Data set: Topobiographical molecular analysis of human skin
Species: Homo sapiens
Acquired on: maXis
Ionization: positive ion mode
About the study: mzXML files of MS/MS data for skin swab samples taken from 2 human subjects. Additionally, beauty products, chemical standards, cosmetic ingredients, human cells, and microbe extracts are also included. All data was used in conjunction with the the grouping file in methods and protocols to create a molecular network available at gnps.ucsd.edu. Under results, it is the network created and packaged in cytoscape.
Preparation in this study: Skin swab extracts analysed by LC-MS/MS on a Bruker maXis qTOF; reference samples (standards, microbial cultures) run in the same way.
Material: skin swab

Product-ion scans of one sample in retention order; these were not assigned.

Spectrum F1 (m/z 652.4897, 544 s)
[
1) 649.505|1000
2) 650.006|826
3) 652.483|406
4) 650.507|339
5) 648.930|107
6) 173.153|104
7) 649.434|70
8) 641.492|67
9) 640.991|46
10) 115.110|39
]

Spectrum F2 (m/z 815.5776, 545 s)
[
1) 812.597|1000
2) 813.097|798
3) 812.095|759
4) 815.573|258
5) 813.597|256
6) 173.153|83
7) 115.111|79
8) 811.623|41
9) 117.089|39
10) 231.194|32
]

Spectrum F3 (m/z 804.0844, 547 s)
[
1) 801.605|1000
2) 801.102|628
3) 802.105|508
4) 173.153|481
5) 804.083|293
6) 115.110|251
7) 231.195|242
8) 117.089|218
9) 233.175|190
10) 175.131|115
]

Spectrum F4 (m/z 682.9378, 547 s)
[
1) 640.949|1000
2) 640.445|866
3) 682.930|598
4) 641.450|537
5) 681.189|224
6) 175.134|167
7) 338.100|150
8) 642.443|146
9) 680.498|130
10) 676.247|122
]

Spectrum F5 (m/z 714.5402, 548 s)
[
1) 714.532|1000
2) 640.440|260
3) 640.945|185
4) 157.119|171
5) 712.006|160
6) 641.441|144
7) 713.018|141
8) 711.532|138
9) 177.094|102
10) 281.241|99
]

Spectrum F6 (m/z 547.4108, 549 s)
[
1) 547.404|1000
2) 542.064|763
3) 541.730|720
4) 542.399|651
5) 173.152|591
6) 243.173|496
7) 233.174|453
8) 540.075|440
9) 543.386|435
10) 301.213|431
]

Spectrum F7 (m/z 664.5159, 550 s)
[
1) 664.509|1000
2) 656.500|134
3) 115.112|127
4) 662.498|96
5) 655.996|91
6) 662.834|88
7) 658.816|86
8) 173.153|83
9) 658.474|76
10) 117.091|70
]

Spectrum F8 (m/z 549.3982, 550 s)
[
1) 547.402|1000
2) 549.392|976
3) 547.738|953
4) 541.730|923
5) 542.064|633
6) 330.242|621
7) 173.152|580
8) 542.403|521
9) 543.722|474
10) 214.155|468
]

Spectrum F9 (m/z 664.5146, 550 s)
[
1) 664.508|1000
2) 655.995|128
3) 117.090|126
4) 656.496|107
5) 173.152|90
6) 233.174|73
7) 657.158|63
8) 658.471|63
9) 175.130|61
10) 115.111|51
]

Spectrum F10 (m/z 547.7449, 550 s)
[
1) 547.741|1000
2) 542.065|632
3) 173.153|608
4) 542.400|552
5) 543.380|538
6) 543.715|528
7) 540.413|509
8) 115.110|476
9) 540.078|462
10) 541.733|434
]

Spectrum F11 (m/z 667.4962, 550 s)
[
1) 664.510|1000
2) 665.012|872
3) 667.489|808
4) 665.510|371
5) 173.152|135
6) 655.995|101
7) 658.470|82
8) 115.111|81
9) 117.089|79
10) 231.195|72
]

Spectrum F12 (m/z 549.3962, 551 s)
[
1) 547.404|1000
2) 549.393|627
3) 547.745|609
4) 541.730|521
5) 542.398|410
6) 272.194|388
7) 542.065|354
8) 173.152|322
9) 214.154|290
10) 117.089|282
]

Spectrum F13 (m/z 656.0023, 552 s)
[
1) 655.997|1000
2) 173.153|646
3) 115.112|556
4) 231.195|509
5) 653.498|423
6) 269.716|355
7) 232.193|295
8) 405.323|278
9) 327.754|273
10) 117.091|256
]

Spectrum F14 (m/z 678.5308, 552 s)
[
1) 678.526|1000
2) 674.974|167
3) 675.471|167
4) 115.111|150
5) 675.483|140
6) 117.090|138
7) 365.134|127
8) 173.154|124
9) 656.493|110
10) 675.971|105
]

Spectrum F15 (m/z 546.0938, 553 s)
[
1) 541.734|1000
2) 542.066|875
3) 117.090|842
4) 272.195|783
5) 173.153|771
6) 540.412|767
7) 540.747|737
8) 540.077|704
9) 543.382|608
10) 233.174|600
]

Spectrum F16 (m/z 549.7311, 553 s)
[
1) 542.066|1000
2) 547.738|978
3) 547.406|961
4) 543.383|758
5) 542.393|702
6) 541.727|607
7) 548.071|534
8) 115.110|511
9) 173.152|505
10) 272.196|505
]

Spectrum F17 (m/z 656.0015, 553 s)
[
1) 655.997|1000
2) 173.152|480
3) 269.718|305
4) 115.111|253
5) 231.195|202
6) 298.739|177
7) 289.237|175
8) 233.173|163
9) 327.757|141
10) 301.217|135
]

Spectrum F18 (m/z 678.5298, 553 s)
[
1) 678.524|1000
2) 675.475|222
3) 674.973|189
4) 173.151|123
5) 117.092|87
6) 675.977|81
7) 231.199|80
8) 337.098|74
9) 670.019|74
10) 115.112|68
]

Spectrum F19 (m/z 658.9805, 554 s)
[
1) 655.995|1000
2) 173.153|753
3) 656.497|736
4) 657.000|505
5) 231.194|443
6) 269.717|279
7) 658.973|250
8) 117.090|249
9) 233.175|242
10) 115.111|238
]

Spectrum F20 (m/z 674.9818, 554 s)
[
1) 674.974|1000
2) 670.965|192
3) 671.467|192
4) 173.155|138
5) 365.134|114
6) 117.091|96
7) 115.110|88
8) 666.437|74
9) 669.973|70
10) 670.020|68
]

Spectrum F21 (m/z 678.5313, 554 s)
[
1) 678.527|1000
2) 675.476|169
3) 674.976|134
4) 675.973|111
5) 676.477|87
6) 173.153|76
7) 670.505|49
8) 670.007|39
9) 663.449|29
10) 117.089|28
]

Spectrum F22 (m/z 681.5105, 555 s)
[
1) 678.526|1000
2) 679.028|942
3) 679.530|408
4) 681.503|391
5) 678.452|95
6) 677.955|77
7) 115.111|68
8) 670.510|67
9) 173.152|61
10) 670.014|51
]

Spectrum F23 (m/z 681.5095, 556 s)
[
1) 679.027|1000
2) 678.527|681
3) 679.530|273
4) 681.503|260
5) 678.454|79
6) 173.152|59
7) 670.513|58
8) 117.090|49
9) 677.459|46
10) 678.948|45
]

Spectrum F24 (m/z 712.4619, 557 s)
[
1) 669.465|1000
2) 669.968|746
3) 670.472|406
4) 712.456|381
5) 670.968|246
6) 709.530|184
7) 710.652|164
8) 686.432|148
9) 706.001|139
10) 669.177|115
]

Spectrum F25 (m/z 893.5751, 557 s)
[
1) 814.570|1000
2) 815.073|882
3) 809.618|408
4) 812.592|383
5) 813.097|370
6) 812.089|366
7) 815.571|274
8) 810.114|266
9) 816.071|185
10) 810.619|166
]

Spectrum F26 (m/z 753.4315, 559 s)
[
1) 669.467|1000
2) 669.966|637
3) 670.471|303
4) 670.971|164
5) 751.569|131
6) 751.908|76
7) 480.376|57
8) 219.131|51
9) 620.918|51
10) 130.050|49
]

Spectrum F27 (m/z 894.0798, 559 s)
[
1) 814.571|1000
2) 815.072|957
3) 815.573|675
4) 812.094|597
5) 812.594|368
6) 813.093|364
7) 810.119|276
8) 810.610|236
9) 809.612|217
10) 669.460|186
]

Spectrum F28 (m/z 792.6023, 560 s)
[
1) 173.153|1000
2) 231.194|784
3) 289.236|491
4) 233.173|339
5) 117.091|314
6) 175.131|287
7) 347.278|257
8) 115.111|213
9) 291.215|204
10) 174.154|144
]

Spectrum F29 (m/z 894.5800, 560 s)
[
1) 814.569|1000
2) 815.073|847
3) 812.091|625
4) 815.574|400
5) 812.596|396
6) 810.119|282
7) 810.621|183
8) 173.153|153
9) 809.613|149
10) 813.098|148
]

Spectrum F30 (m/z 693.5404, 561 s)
[
1) 693.531|1000
2) 685.024|209
3) 173.154|151
4) 289.230|137
5) 687.977|119
6) 359.252|108
7) 231.205|104
8) 691.846|94
9) 412.972|90
10) 269.712|86
]

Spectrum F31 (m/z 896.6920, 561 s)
[
1) 814.570|1000
2) 815.073|711
3) 812.591|374
4) 815.572|312
5) 812.091|242
6) 813.093|169
7) 816.070|168
8) 173.152|125
9) 894.516|121
10) 231.193|82
]

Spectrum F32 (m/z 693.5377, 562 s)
[
1) 693.530|1000
2) 173.153|110
3) 686.013|78
4) 117.090|66
5) 685.518|63
6) 115.112|58
7) 269.719|49
8) 685.029|47
9) 175.136|42
10) 690.481|41
]

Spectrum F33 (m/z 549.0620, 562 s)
[
1) 549.055|1000
2) 547.404|808
3) 542.063|497
4) 541.728|490
5) 243.173|457
6) 214.154|391
7) 272.196|391
8) 173.153|358
9) 233.173|302
10) 543.716|300
]

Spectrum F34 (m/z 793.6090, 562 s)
[
1) 231.194|1000
2) 173.153|973
3) 117.090|540
4) 233.173|433
5) 115.111|419
6) 289.236|325
7) 349.257|200
8) 232.198|190
9) 523.387|188
10) 669.467|175
]

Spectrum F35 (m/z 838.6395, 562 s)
[
1) 838.635|1000
2) 115.111|249
3) 669.469|184
4) 670.960|171
5) 814.566|171
6) 836.608|171
7) 830.855|148
8) 174.150|134
9) 669.972|125
10) 836.105|118
]

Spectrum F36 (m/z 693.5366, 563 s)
[
1) 693.531|1000
2) 685.516|69
3) 685.020|59
4) 173.152|54
5) 233.173|44
6) 115.111|42
7) 117.091|36
8) 231.194|36
9) 175.133|27
10) 686.019|21
]

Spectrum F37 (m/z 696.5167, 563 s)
[
1) 694.032|1000
2) 693.531|983
3) 694.534|558
4) 696.510|468
5) 173.152|166
6) 117.089|80
7) 115.111|67
8) 685.516|65
9) 231.195|56
10) 687.987|46
]

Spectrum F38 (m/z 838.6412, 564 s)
[
1) 838.639|1000
2) 231.197|241
3) 173.152|227
4) 174.153|208
5) 233.174|208
6) 115.109|142
7) 669.977|102
8) 801.088|99
9) 830.129|91
10) 836.113|91
]

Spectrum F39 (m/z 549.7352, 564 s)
[
1) 547.739|1000
2) 272.195|932
3) 541.731|907
4) 173.154|769
5) 543.378|755
6) 549.727|733
7) 243.176|726
8) 547.408|726
9) 542.061|686
10) 542.398|679
]

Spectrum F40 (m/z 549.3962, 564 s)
[
1) 549.390|1000
2) 541.733|809
3) 547.405|794
4) 547.739|694
5) 173.153|567
6) 542.068|443
7) 214.154|433
8) 243.175|419
9) 115.111|369
10) 543.381|340
]

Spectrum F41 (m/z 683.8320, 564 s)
[
1) 683.832|1000
2) 173.153|959
3) 681.517|864
4) 231.195|788
5) 681.001|596
6) 327.759|530
7) 117.090|449
8) 298.737|449
9) 682.181|444
10) 681.852|404
]

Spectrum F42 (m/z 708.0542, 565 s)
[
1) 708.049|1000
2) 365.135|485
3) 706.477|476
4) 704.507|181
5) 703.992|164
6) 699.016|139
7) 366.144|136
8) 705.610|136
9) 115.111|128
10) 704.602|116
]

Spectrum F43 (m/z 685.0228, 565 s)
[
1) 685.019|1000
2) 173.153|471
3) 683.500|432
4) 115.111|292
5) 269.720|287
6) 175.130|271
7) 231.193|247
8) 682.181|245
9) 117.091|227
10) 233.173|202
]

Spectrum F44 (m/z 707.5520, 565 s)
[
1) 707.545|1000
2) 704.495|267
3) 365.135|175
4) 705.001|144
5) 703.994|139
6) 705.501|103
7) 366.139|64
8) 551.323|60
9) 283.264|59
10) 703.835|59
]

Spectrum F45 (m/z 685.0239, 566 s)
[
1) 685.018|1000
2) 173.153|463
3) 231.195|291
4) 683.496|194
5) 269.717|173
6) 233.175|169
7) 298.739|161
8) 327.757|156
9) 115.111|125
10) 356.782|120
]

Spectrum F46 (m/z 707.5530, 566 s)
[
1) 707.546|1000
2) 704.495|293
3) 703.994|159
4) 704.998|117
5) 365.134|100
6) 173.154|97
7) 705.504|94
8) 115.111|85
9) 117.091|70
10) 699.034|69
]

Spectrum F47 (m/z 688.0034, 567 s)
[
1) 685.017|1000
2) 173.152|878
3) 685.518|874
4) 686.019|520
5) 231.194|391
6) 687.997|307
7) 233.174|240
8) 269.717|217
9) 298.740|214
10) 289.235|188
]

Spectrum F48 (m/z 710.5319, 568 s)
[
1) 708.048|1000
2) 707.547|957
3) 708.551|454
4) 710.524|401
5) 706.975|87
6) 707.471|82
7) 173.153|82
8) 706.473|72
9) 365.134|52
10) 117.090|51
]

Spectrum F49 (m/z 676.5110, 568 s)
[
1) 173.153|1000
2) 231.194|793
3) 117.090|559
4) 233.171|397
5) 365.132|298
6) 115.111|292
7) 289.237|282
8) 337.102|267
9) 291.217|263
10) 676.516|225
]

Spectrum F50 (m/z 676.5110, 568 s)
[
1) 173.152|1000
2) 231.195|541
3) 115.111|482
4) 117.090|431
5) 233.174|373
6) 291.215|266
7) 174.157|245
8) 349.256|224
9) 175.131|203
10) 289.237|198
]

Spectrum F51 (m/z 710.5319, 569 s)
[
1) 707.547|1000
2) 708.050|952
3) 708.550|426
4) 710.527|301
5) 706.978|107
6) 707.474|96
7) 173.154|69
8) 707.978|58
9) 115.112|48
10) 706.472|43
]

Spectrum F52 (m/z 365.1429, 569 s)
[
1) 192.944|1000
2) 106.068|840
3) 131.083|800
4) 251.047|800
5) 272.036|760
]

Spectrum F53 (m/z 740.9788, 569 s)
[
1) 698.490|1000
2) 698.988|692
3) 740.973|574
4) 699.492|380
5) 738.548|245
6) 714.489|190
7) 115.112|173
8) 699.980|160
9) 706.478|156
10) 739.041|148
]

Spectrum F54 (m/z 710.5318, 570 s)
[
1) 708.049|1000
2) 707.546|863
3) 708.549|501
4) 710.526|307
5) 707.476|96
6) 706.976|72
7) 115.111|60
8) 173.154|57
9) 117.090|48
10) 707.980|47
]

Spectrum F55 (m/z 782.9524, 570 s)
[
1) 698.483|1000
2) 698.987|912
3) 699.489|450
4) 780.591|341
5) 781.093|283
6) 699.990|177
7) 700.493|90
8) 173.151|80
9) 233.175|72
10) 782.942|70
]

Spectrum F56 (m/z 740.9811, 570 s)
[
1) 698.485|1000
2) 698.989|591
3) 740.974|567
4) 699.484|456
5) 738.541|290
6) 297.276|282
7) 738.588|171
8) 699.985|163
9) 739.034|143
10) 706.465|135
]

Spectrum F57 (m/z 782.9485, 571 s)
[
1) 698.487|1000
2) 698.988|792
3) 699.486|422
4) 781.095|271
5) 780.595|177
6) 699.991|136
7) 117.090|109
8) 173.154|71
9) 365.133|58
10) 700.487|51
]

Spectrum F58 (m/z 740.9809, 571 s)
[
1) 698.484|1000
2) 698.989|461
3) 699.489|459
4) 740.975|320
5) 297.279|151
6) 738.611|107
7) 714.459|89
8) 243.063|84
9) 178.078|82
10) 698.924|72
]

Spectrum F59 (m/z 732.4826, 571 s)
[
1) 698.485|1000
2) 698.988|887
3) 699.491|447
4) 730.534|235
5) 729.037|193
6) 732.490|158
7) 699.991|137
8) 730.036|131
9) 729.563|113
10) 729.508|98
]

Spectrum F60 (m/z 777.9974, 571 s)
[
1) 698.487|1000
2) 698.986|484
3) 699.489|392
4) 696.008|262
5) 696.509|206
6) 697.014|102
7) 694.034|81
8) 775.474|81
9) 776.063|81
10) 775.553|72
]
